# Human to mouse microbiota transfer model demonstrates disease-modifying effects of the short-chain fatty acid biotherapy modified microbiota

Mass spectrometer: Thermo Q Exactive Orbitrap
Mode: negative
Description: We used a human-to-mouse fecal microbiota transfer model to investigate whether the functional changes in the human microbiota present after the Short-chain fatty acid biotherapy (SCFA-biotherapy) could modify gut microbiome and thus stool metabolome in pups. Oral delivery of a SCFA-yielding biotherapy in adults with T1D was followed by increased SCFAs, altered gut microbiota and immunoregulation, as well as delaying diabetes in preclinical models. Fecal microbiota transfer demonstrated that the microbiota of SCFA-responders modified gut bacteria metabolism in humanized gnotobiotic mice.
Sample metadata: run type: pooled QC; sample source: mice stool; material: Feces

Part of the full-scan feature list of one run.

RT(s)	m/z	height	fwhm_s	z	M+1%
635	227.104	4.2e5	26	-	-
635	108.050	3.5e5	15	-	-
635	444.186	3.4e5	5	-	-
635	268.560	3.4e5	6	-	-
636	204.051	2.2e6	17	-	-
636	149.045	1.7e6	19	-	-
636	331.013	1.2e6	15	-	-
636	123.902	1.2e6	196	-	-
636	407.156	6.3e5	23	-	-
636	480.169	4.5e5	9	-	-
636	213.077	4.1e5	26	-	-
636	333.028	4.1e5	13	-	-
636	129.056	4.0e5	11	-	-
636	241.121	3.8e5	10	-	-
636	367.114	3.2e5	6	-	-
637	243.124	2.3e6	12	1	17
637	120.050	1.5e6	22	-	-
637	342.131	8.1e5	36	-	-
637	125.900	7.7e5	11	-	-
637	87.009	6.9e5	18	-	-
637	777.266	5.1e5	24	-	-
637	197.118	5.0e5	68	-	-
637	295.104	4.6e5	15	-	-
637	158.082	3.4e5	11	-	-
637	219.175	3.3e5	10	-	-
637	429.115	3.1e5	8	-	-
638	167.002	2.7e6	13	-	-
638	181.087	1.5e6	34	-	-
638	595.129	1.2e6	31	-	-
638	370.060	1.2e6	16	-	-
638	307.103	1.0e6	21	-	-
638	308.080	6.1e5	22	-	-
638	364.125	6.0e5	32	-	-
638	90.971	5.3e5	62	-	-
638	383.571	4.2e5	22	-	-
638	136.040	4.1e5	17	-	-
638	111.045	3.6e5	13	-	-
638	411.203	3.4e5	4	-	-
638	114.936	3.1e5	26	-	-
638	279.110	2.9e5	5	-	-
639	162.077	1.2e6	19	-	-
639	185.057	1.1e6	21	-	-
639	140.072	2.9e5	14	-	-
640	297.062	1.5e6	15	-	-
640	389.156	1.1e6	29	-	-
640	188.101	9.1e5	28	-	-
640	221.012	8.6e5	15	-	-
640	376.160	5.2e5	16	-	-
640	248.123	4.8e5	16	-	-
640	209.103	4.1e5	13	-	-
640	453.152	4.0e5	15	-	-
640	177.077	3.7e5	63	-	-
640	122.967	3.2e5	38	-	-
640	172.025	3.1e5	8	-	-
641	341.147	2.9e6	20	-	-
641	238.072	2.0e6	15	-	-
641	537.124	1.5e6	40	1	31
641	206.014	1.4e6	7	-	-
641	339.072	1.1e6	15	-	-
641	429.199	5.4e5	15	-	-
641	418.081	5.1e5	7	-	-
641	139.045	3.6e5	8	-	-
641	345.130	3.4e5	8	-	-
642	166.054	1.6e6	236	-	-
642	530.151	1.4e6	11	-	-
642	365.135	7.8e5	23	-	-
642	173.093	7.7e5	25	-	-
642	142.051	6.9e5	35	-	-
642	229.083	6.4e5	15	-	-
642	184.098	5.6e5	14	-	-
642	103.040	4.6e5	29	-	-
642	270.110	3.1e5	10	-	-
643	288.109	1.3e6	88	-	-
643	325.115	8.6e5	22	-	-
643	142.543	8.4e5	15	-	-
643	217.035	5.8e5	13	-	-
643	270.045	5.1e5	18	-	-
643	208.029	4.0e5	9	-	-
643	250.094	3.8e5	26	-	-
643	356.098	2.9e5	4	-	-
644	295.130	1.0e6	14	-	-
644	327.120	7.8e5	11	-	-
644	371.117	7.7e5	15	-	-
644	399.151	5.0e5	44	-	-
644	403.124	4.9e5	29	-	-
644	252.087	4.3e5	25	-	-
644	292.105	4.1e5	15	-	-
645	579.146	8.4e5	15	-	-
645	224.093	7.5e5	28	-	-
645	239.023	6.3e5	15	-	-
645	170.046	5.7e5	12	-	-
645	215.083	1.8e6	15	-	-
645	150.079	1.7e6	13	-	-
645	187.061	1.5e6	33	-	-
645	432.060	1.5e6	13	-	-
645	237.061	1.3e6	18	-	-
645	293.114	7.3e5	35	-	-
645	332.121	6.9e5	17	-	-
645	165.066	6.2e5	21	-	-
645	157.062	5.8e5	30	-	-
645	171.030	4.6e5	10	-	-
645	164.002	3.8e5	10	-	-
646	274.093	2.5e6	37	-	-
646	147.031	1.8e6	29	-	-
646	268.059	8.9e5	17	-	-
646	268.020	8.0e5	15	-	-
646	180.066	7.4e5	16	-	-
646	206.102	6.7e5	16	-	-
646	368.098	6.5e5	17	-	-
646	123.056	6.0e5	21	-	-
646	222.008	5.4e5	6	-	-
646	130.051	4.2e5	29	-	-
647	438.104	1.8e6	15	-	-
647	434.075	1.5e6	14	-	-
647	244.019	1.2e6	14	-	-
647	259.046	8.0e5	18	-	-
647	258.061	7.9e5	28	-	-
647	144.045	6.4e5	14	-	-
647	118.029	5.2e5	18	-	-
647	132.045	4.4e5	10	-	-
648	435.080	1.6e6	10	-	-
648	111.020	1.2e6	15	-	-
648	362.062	1.2e6	13	-	-
648	339.092	9.7e5	21	-	-
648	398.054	9.5e5	14	-	-
648	248.078	9.2e5	25	-	-
648	220.083	7.6e5	21	-	-
648	508.218	6.6e5	10	-	-
648	225.077	6.3e5	25	-	-
648	134.061	6.1e5	16	-	-
648	141.030	5.7e5	15	-	-
648	314.088	5.5e5	8	-	-
648	328.152	5.3e5	10	-	-
648	169.018	4.7e5	13	-	-
648	269.114	4.6e5	5	-	-
648	253.119	4.4e5	17	-	-
649	289.056	1.2e6	17	-	-
649	265.093	8.0e5	46	-	-
649	473.141	5.7e5	9	-	-
649	215.103	4.2e5	34	-	-
650	414.102	2.4e6	12	-	-
650	188.035	2.1e6	16	-	-
650	351.055	1.3e6	15	-	-
650	303.072	1.2e6	26	-	-
650	194.057	9.3e5	23	-	-
650	428.118	8.1e5	14	-	-
650	327.119	6.0e5	6	-	-
650	223.083	5.9e5	30	-	-
650	213.041	4.6e5	52	-	-
651	282.029	2.7e6	14	-	-
651	169.050	1.1e6	19	-	-
651	153.029	8.9e5	11	-	-
651	162.063	6.5e5	17	-	-
651	322.093	5.9e5	19	-	-
651	232.072	5.4e5	6	-	-
652	206.072	2.2e6	8	-	-
652	146.046	1.9e6	28	-	-
652	272.125	1.6e6	21	-	-
652	535.154	1.1e6	12	-	-
652	93.045	9.1e5	16	-	-
652	433.088	8.7e5	19	-	-
652	330.167	7.9e5	25	-	-
652	496.108	7.8e5	12	-	-
652	209.054	7.4e5	15	-	-
652	534.169	6.0e5	6	-	-
652	240.087	5.7e5	18	-	-
652	140.043	4.9e5	22	-	-
652	308.080	4.7e5	12	-	-
652	242.067	4.6e5	14	-	-
652	227.202	4.0e5	75	-	-
653	135.066	1.3e6	13	-	-
653	264.074	9.3e5	24	-	-
653	127.040	5.3e5	11	-	-
653	341.087	5.3e5	25	-	-
654	131.035	1.2e6	19	-	-
654	318.083	7.8e5	19	-	-
654	145.050	7.8e5	32	-	-
654	128.072	7.2e5	18	-	-
654	276.098	6.2e5	11	-	-
654	96.960	5.9e5	9	-	-
654	138.056	4.7e5	6	-	-
654	194.093	4.6e5	14	-	-
654	564.143	4.5e5	17	-	-
654	179.002	4.2e5	10	-	-
655	163.040	5.4e5	18	-	-
655	363.129	4.7e5	10	-	-
655	346.114	3.6e5	36	-	-
655	267.096	1.2e6	31	-	-
656	175.025	1.1e6	15	-	-
656	323.078	9.5e5	24	1	34
656	203.067	6.9e5	21	-	-
656	451.328	4.9e5	12	-	-
656	350.071	4.3e5	7	-	-
656	167.035	3.8e5	19	-	-
656	215.066	3.3e5	17	-	-
656	241.120	3.3e5	4	-	-
656	282.252	3.0e5	130	-	-
657	397.160	1.1e6	22	-	-
657	287.096	9.7e5	27	-	-
657	365.099	9.6e5	13	-	-
